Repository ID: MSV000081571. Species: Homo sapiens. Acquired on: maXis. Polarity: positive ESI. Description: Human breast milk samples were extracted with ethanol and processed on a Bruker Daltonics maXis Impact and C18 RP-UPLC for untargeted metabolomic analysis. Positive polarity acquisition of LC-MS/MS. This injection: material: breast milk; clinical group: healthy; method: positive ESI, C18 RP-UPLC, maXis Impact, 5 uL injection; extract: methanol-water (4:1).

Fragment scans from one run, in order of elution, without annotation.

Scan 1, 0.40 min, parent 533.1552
182.0337 (17), 191.0388 (30), 200.0427 (21), 263.0608 (34), 272.0659 (43), 281.0706 (26), 321.0507 (14), 344.0857 (12), 353.0910 (39), 362.0957 (100)

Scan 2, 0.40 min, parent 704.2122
145.0492 (4), 163.0601 (11), 204.0858 (3), 272.0643 (3), 281.0700 (2), 325.1118 (4), 353.0922 (5), 362.0963 (32), 365.1050 (100), 366.1089 (5)

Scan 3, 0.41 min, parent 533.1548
182.0329 (26), 191.0385 (47), 200.0441 (37), 263.0595 (21), 272.0651 (46), 281.0700 (23), 321.0488 (18), 344.0855 (12), 353.0912 (51), 362.0961 (100)

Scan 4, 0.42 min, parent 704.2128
145.0489 (4), 163.0602 (13), 204.0865 (2), 272.0666 (3), 325.1132 (5), 353.0913 (6), 362.0966 (35), 363.0998 (2), 365.1055 (100), 366.1100 (5)

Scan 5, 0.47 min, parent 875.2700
272.0635 (2), 353.0927 (6), 362.0970 (100), 363.0979 (6), 364.0929 (3), 533.1538 (12), 533.6575 (5)

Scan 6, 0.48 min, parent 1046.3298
163.0596 (4), 325.1111 (6), 343.1248 (5), 362.0966 (100), 363.1018 (7), 365.1034 (21), 533.1548 (47), 533.6567 (22), 534.1570 (9), 535.1517 (2)

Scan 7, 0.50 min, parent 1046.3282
163.0611 (3), 325.1150 (5), 343.1261 (5), 362.0977 (100), 363.0979 (6), 365.1054 (17), 366.1418 (2), 533.1562 (34), 533.6577 (13), 534.1591 (6)

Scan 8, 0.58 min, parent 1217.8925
163.0618 (10), 325.1104 (9), 362.0963 (100), 365.1052 (18), 366.1377 (15), 533.1553 (66), 533.6559 (32), 534.1533 (9), 704.2150 (9), 876.2926 (9)

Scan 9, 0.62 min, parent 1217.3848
204.0864 (10), 343.1191 (8), 362.0955 (100), 365.1095 (11), 366.1374 (8), 533.1555 (65), 533.6580 (23), 534.1585 (17), 704.2087 (11), 876.2895 (7)

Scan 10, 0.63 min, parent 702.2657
145.0490 (7), 163.0598 (30), 272.0654 (8), 281.0693 (10), 325.1117 (12), 343.1218 (5), 353.0905 (20), 362.0964 (100), 363.1005 (7), 365.1043 (17)

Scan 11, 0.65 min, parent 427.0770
140.9850 (14), 170.9965 (27), 189.0040 (12), 201.0042 (25), 203.0172 (14), 219.0164 (20), 237.0311 (34), 261.0296 (100), 279.0397 (97), 321.0490 (13)

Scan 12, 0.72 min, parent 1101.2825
365.1075 (19), 417.0412 (16), 435.0724 (14), 483.1067 (25), 603.1406 (100), 604.1528 (15), 605.1517 (11), 759.1628 (38), 760.1772 (23), 761.1755 (12)

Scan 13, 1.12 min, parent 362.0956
122.9501 (39), 136.0811 (37), 146.0251 (37), 151.0039 (34), 157.9873 (34), 170.9944 (53), 191.0382 (100), 200.0455 (40), 203.0555 (35), 219.0161 (73)

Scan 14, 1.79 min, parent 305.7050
112.0870 (29), 116.0711 (71), 129.1014 (49), 194.1282 (42), 195.1127 (100), 209.1405 (25), 226.1561 (24), 237.1337 (27), 254.1642 (45), 271.1873 (42)

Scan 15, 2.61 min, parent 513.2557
110.0713 (20), 136.0742 (100), 212.1005 (18), 217.1177 (66), 249.1612 (27), 299.1297 (19), 314.1731 (63), 367.1396 (23), 375.1802 (19), 408.1931 (25)

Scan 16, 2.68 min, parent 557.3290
84.0487 (11), 101.0730 (17), 119.0799 (9), 183.1106 (19), 209.0911 (13), 212.1017 (9), 229.1552 (100), 311.1711 (29), 339.2021 (29), 340.1886 (10)

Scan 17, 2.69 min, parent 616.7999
101.0721 (15), 120.0799 (13), 136.0744 (19), 198.1241 (19), 226.1178 (97), 243.1077 (30), 244.0972 (27), 337.1082 (26), 358.1721 (100), 371.1916 (16)

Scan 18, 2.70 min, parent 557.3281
181.0960 (17), 183.1126 (35), 209.0894 (11), 229.1568 (100), 230.1594 (19), 247.0811 (12), 311.1734 (37), 339.2046 (13), 340.1856 (17), 365.1090 (11)

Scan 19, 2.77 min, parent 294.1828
84.0816 (60), 104.0543 (24), 129.1034 (59), 130.0859 (93), 147.1142 (48), 169.1323 (100), 185.1631 (27), 197.1292 (30), 252.1705 (28), 260.1987 (35)

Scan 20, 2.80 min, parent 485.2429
91.0562 (15), 110.0692 (28), 116.0702 (56), 136.0742 (100), 181.0979 (15), 184.1066 (14), 208.1063 (24), 212.1049 (17), 266.1276 (23), 278.1089 (14)

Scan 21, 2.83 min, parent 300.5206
115.0853 (8), 130.0889 (11), 140.0797 (6), 155.0809 (15), 169.1067 (6), 169.1323 (8), 197.1039 (100), 198.1035 (15), 214.1290 (29), 285.2009 (13)

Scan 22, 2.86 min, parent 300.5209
84.0838 (14), 130.0876 (8), 138.0651 (9), 169.1334 (17), 172.1082 (12), 197.1038 (100), 198.1042 (20), 214.1293 (33), 216.1239 (11), 285.2018 (21)

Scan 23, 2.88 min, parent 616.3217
110.0699 (16), 183.0761 (30), 200.1036 (88), 217.1188 (52), 314.1704 (100), 315.1724 (20), 408.2002 (16), 436.1940 (10), 493.2543 (10), 510.2740 (11)

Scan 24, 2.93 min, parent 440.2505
115.0851 (16), 183.1476 (42), 197.1273 (17), 198.1242 (37), 226.1179 (100), 227.1238 (16), 325.1881 (26), 408.2614 (18), 422.2343 (18), 436.2603 (15)

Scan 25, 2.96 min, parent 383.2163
110.0709 (37), 165.0770 (18), 166.0612 (33), 220.1105 (23), 236.1507 (29), 237.1332 (100), 252.1098 (22), 280.1053 (24), 351.1772 (46), 377.1592 (20)

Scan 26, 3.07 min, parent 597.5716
129.1018 (58), 181.0979 (37), 197.1268 (30), 198.1248 (43), 199.1066 (39), 226.1161 (67), 226.1542 (35), 227.1008 (100), 340.1824 (55), 461.2750 (37)

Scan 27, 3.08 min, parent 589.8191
116.0700 (100), 263.1699 (26), 268.1244 (24), 294.1801 (27), 448.2758 (76), 448.7835 (32), 449.2738 (31), 466.7722 (40), 506.2910 (46), 536.3012 (33)

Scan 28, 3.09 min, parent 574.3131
116.0687 (13), 136.0739 (15), 171.1468 (13), 199.1398 (15), 233.1246 (100), 234.1260 (17), 261.1187 (56), 262.1237 (9), 279.1283 (10), 376.1794 (21)

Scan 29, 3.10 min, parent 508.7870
116.0689 (100), 180.0965 (38), 198.1212 (20), 209.1283 (16), 293.1769 (52), 303.1653 (36), 311.1936 (14), 321.1703 (29), 431.2495 (22), 449.2692 (17)

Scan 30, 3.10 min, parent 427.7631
116.0688 (100), 129.1004 (67), 181.0934 (35), 185.0896 (23), 185.1612 (39), 198.1199 (18), 199.1035 (26), 268.1254 (38), 286.1352 (26), 294.1763 (24)

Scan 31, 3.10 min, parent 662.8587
115.0850 (34), 183.1451 (92), 211.1407 (37), 226.1150 (38), 354.1710 (33), 383.1927 (48), 400.2250 (42), 606.3149 (55), 660.3329 (100), 662.8603 (50)

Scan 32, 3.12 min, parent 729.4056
199.1780 (56), 227.1729 (100), 243.1060 (45), 258.1049 (36), 276.1153 (47), 373.1310 (32), 390.1571 (51), 454.2954 (31), 503.2413 (29), 729.4045 (75)

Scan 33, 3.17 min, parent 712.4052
171.1495 (59), 200.1033 (36), 201.0889 (40), 218.1130 (40), 233.1283 (100), 261.1224 (44), 325.1889 (47), 414.2346 (48), 613.3370 (58), 613.8358 (40)

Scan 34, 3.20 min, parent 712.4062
171.1486 (59), 200.1025 (32), 201.0867 (28), 218.1121 (42), 233.1294 (100), 261.1226 (32), 325.1918 (37), 414.2354 (40), 613.3360 (40), 613.8381 (23)

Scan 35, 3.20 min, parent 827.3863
131.1169 (17), 183.1490 (24), 242.1487 (100), 356.1910 (36), 779.0419 (22), 824.7990 (18), 825.0008 (23), 825.1989 (39), 825.3963 (50), 825.5995 (34)

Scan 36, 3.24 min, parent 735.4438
226.1191 (16), 227.1030 (7), 323.1707 (20), 324.1746 (6), 341.1830 (14), 438.2345 (100), 439.2402 (20), 551.3166 (8), 620.3759 (7), 735.4405 (13)

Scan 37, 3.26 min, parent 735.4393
185.1277 (7), 226.1183 (20), 227.1069 (7), 323.1707 (20), 341.1809 (13), 438.2349 (100), 439.2360 (24), 551.3222 (9), 620.3815 (8), 735.4389 (11)

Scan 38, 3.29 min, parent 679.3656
129.1013 (51), 197.1274 (33), 199.1091 (84), 209.0903 (36), 217.1352 (39), 226.1190 (100), 226.1541 (36), 227.1059 (58), 340.1851 (65), 559.3066 (37)

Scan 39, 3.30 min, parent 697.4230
169.1331 (36), 197.1283 (44), 313.1879 (46), 325.1869 (93), 331.1993 (30), 337.1497 (21), 396.2220 (46), 527.3190 (100), 528.3256 (32), 677.3929 (25)

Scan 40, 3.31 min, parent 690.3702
183.1483 (15), 198.1227 (17), 226.1185 (100), 257.1230 (18), 327.1687 (15), 345.1759 (97), 346.1817 (18), 436.2562 (22), 501.2483 (21), 600.3205 (22)

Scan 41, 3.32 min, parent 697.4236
197.1303 (52), 211.1438 (30), 226.1181 (100), 257.1242 (35), 325.1835 (72), 345.1732 (80), 346.1775 (29), 396.2244 (30), 527.3196 (75), 600.3124 (43)

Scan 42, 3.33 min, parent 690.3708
198.1240 (21), 226.1190 (100), 230.1126 (18), 231.1001 (14), 248.1233 (13), 257.1236 (19), 345.1772 (88), 436.2558 (22), 501.2476 (12), 600.3185 (14)

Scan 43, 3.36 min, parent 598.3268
110.0714 (31), 116.0695 (72), 136.0748 (65), 199.1809 (100), 227.1753 (34), 279.1316 (33), 353.1910 (26), 450.2094 (26), 464.2329 (31), 578.2693 (30)

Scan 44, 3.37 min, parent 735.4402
183.1496 (12), 185.1296 (15), 226.1198 (7), 323.1724 (30), 341.1853 (14), 438.2351 (100), 439.2331 (21), 440.2395 (7), 620.3779 (8), 735.4462 (16)

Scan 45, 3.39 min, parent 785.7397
116.0696 (6), 148.0576 (7), 183.1502 (83), 184.1495 (9), 211.1444 (33), 261.1456 (18), 358.1974 (100), 359.1996 (27), 360.1986 (10), 585.8195 (9)

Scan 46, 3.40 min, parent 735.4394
226.1163 (12), 227.1010 (10), 323.1695 (24), 341.1815 (20), 358.1948 (10), 438.2340 (100), 439.2369 (14), 551.3191 (14), 620.3663 (11), 735.4362 (16)

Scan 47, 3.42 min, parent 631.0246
200.1028 (53), 201.0876 (45), 218.1139 (42), 226.1173 (100), 233.1288 (24), 354.1763 (66), 453.2423 (54), 524.3286 (28), 552.3147 (50), 566.3369 (41)

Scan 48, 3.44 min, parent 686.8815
119.0818 (42), 183.1481 (61), 195.0757 (42), 211.1441 (56), 212.1036 (31), 230.1143 (100), 252.1061 (36), 282.1805 (34), 365.2072 (41), 572.3297 (45)

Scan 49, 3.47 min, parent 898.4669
309.1444 (41), 389.1784 (24), 419.1995 (22), 437.2029 (49), 775.4204 (25), 775.9237 (23), 790.4291 (100), 790.9254 (97), 791.4291 (38), 862.4833 (37)

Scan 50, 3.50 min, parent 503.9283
119.0805 (54), 173.1294 (60), 183.1479 (50), 211.1431 (51), 313.1600 (79), 327.1563 (58), 335.6690 (50), 370.1796 (55), 475.2458 (100), 475.7493 (56)

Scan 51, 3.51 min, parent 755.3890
183.1473 (8), 520.2061 (7), 526.3014 (8), 591.3060 (7), 705.8627 (19), 706.3555 (10), 708.8674 (7), 733.8832 (7), 746.3820 (7), 755.3889 (100)

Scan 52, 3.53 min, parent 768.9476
171.1490 (78), 199.1428 (28), 233.1272 (100), 261.1239 (33), 325.1895 (48), 527.3183 (52), 568.8154 (27), 569.3191 (29), 669.8795 (72), 670.3782 (62)

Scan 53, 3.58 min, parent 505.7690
114.0924 (24), 147.1138 (36), 169.1337 (59), 197.1285 (82), 216.1231 (24), 230.0838 (26), 245.1307 (34), 260.1951 (58), 310.2126 (28), 456.3181 (100)

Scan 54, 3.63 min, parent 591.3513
116.0710 (72), 129.1018 (29), 155.1174 (100), 169.1334 (79), 197.1281 (89), 203.1208 (99), 242.1866 (30), 310.2126 (42), 438.3071 (21), 525.3386 (36)

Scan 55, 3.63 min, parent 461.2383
120.0803 (67), 136.0771 (34), 183.1493 (34), 219.1467 (100), 227.1035 (18), 229.1196 (19), 233.1288 (39), 239.1015 (25), 247.1435 (44), 336.1479 (16)

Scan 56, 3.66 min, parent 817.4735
183.1479 (73), 211.1438 (40), 213.1588 (45), 226.1180 (39), 310.2126 (65), 606.3307 (100), 606.8300 (74), 660.3466 (78), 711.3965 (60), 711.8981 (47)

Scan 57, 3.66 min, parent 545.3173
175.1180 (18), 183.1477 (24), 185.1638 (35), 226.1185 (100), 233.1286 (22), 243.1455 (20), 354.1780 (58), 383.2035 (43), 400.2318 (33), 453.2459 (21)

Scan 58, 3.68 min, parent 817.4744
183.1487 (88), 211.1443 (50), 213.1595 (55), 226.1182 (68), 310.2125 (79), 606.3278 (93), 606.8322 (61), 660.3458 (100), 711.3967 (80), 711.8989 (51)

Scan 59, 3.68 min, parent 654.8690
110.0730 (17), 116.0693 (42), 136.0751 (29), 199.1814 (100), 227.1060 (21), 227.1765 (63), 228.1355 (22), 279.1332 (23), 464.2242 (25), 577.3091 (17)

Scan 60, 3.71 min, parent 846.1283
169.1339 (72), 183.1489 (96), 205.1187 (92), 228.1353 (70), 280.1654 (91), 532.7798 (71), 572.3307 (80), 691.3489 (87), 729.4041 (68), 804.4301 (100)
